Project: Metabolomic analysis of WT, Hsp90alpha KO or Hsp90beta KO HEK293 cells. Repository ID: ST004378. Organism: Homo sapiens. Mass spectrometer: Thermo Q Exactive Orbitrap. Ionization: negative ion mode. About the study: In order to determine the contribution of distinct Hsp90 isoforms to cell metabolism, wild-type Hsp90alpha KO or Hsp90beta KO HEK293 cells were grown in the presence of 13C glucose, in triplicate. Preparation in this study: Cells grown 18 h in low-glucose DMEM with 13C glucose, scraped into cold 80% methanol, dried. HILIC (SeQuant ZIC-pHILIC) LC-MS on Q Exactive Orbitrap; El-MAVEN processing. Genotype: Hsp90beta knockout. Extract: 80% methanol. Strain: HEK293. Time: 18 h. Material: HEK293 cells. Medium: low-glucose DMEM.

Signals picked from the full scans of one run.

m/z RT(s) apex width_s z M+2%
119.940 690 6.4e4 5 - -
84.991 690 5.9e4 7 - -
90.527 690 5.9e4 7 - -
300.103 690 5.8e4 6 - -
155.002 691 4.6e5 20 - -
247.032 691 3.5e5 14 - -
283.264 691 3.3e5 418 - -
766.121 691 3.0e5 14 1 -
257.078 691 2.4e5 12 - -
221.077 691 2.2e5 12 - -
71.014 691 1.3e5 12 - -
283.105 691 1.3e5 14 - -
329.061 691 9.4e4 13 - -
72.009 691 7.6e4 8 - -
117.010 691 7.5e4 11 - -
268.075 691 7.1e4 9 - -
440.051 691 7.1e4 8 - -
149.024 691 6.1e4 17 - -
554.117 691 5.6e4 6 - -
287.050 693 5.4e5 9 - -
189.989 693 2.3e5 12 - -
259.057 693 1.1e5 11 - -
214.033 693 1.1e5 7 - -
404.053 693 1.0e5 25 - -
289.056 693 9.5e4 5 - -
230.007 693 9.3e4 14 - -
418.069 693 9.0e4 8 - -
265.068 693 7.1e4 7 - -
168.067 693 7.0e4 13 - -
426.035 693 6.2e4 7 - -
173.118 693 3.4e4 9 - -
133.027 694 4.2e5 12 1 -
78.959 694 3.3e5 6 - -
179.046 694 2.0e5 12 - -
185.076 694 1.7e5 15 - -
312.094 694 1.6e5 9 - -
385.059 694 1.6e5 15 - -
266.005 694 1.4e5 7 - -
128.010 694 1.3e5 15 - -
300.086 694 1.1e5 14 - -
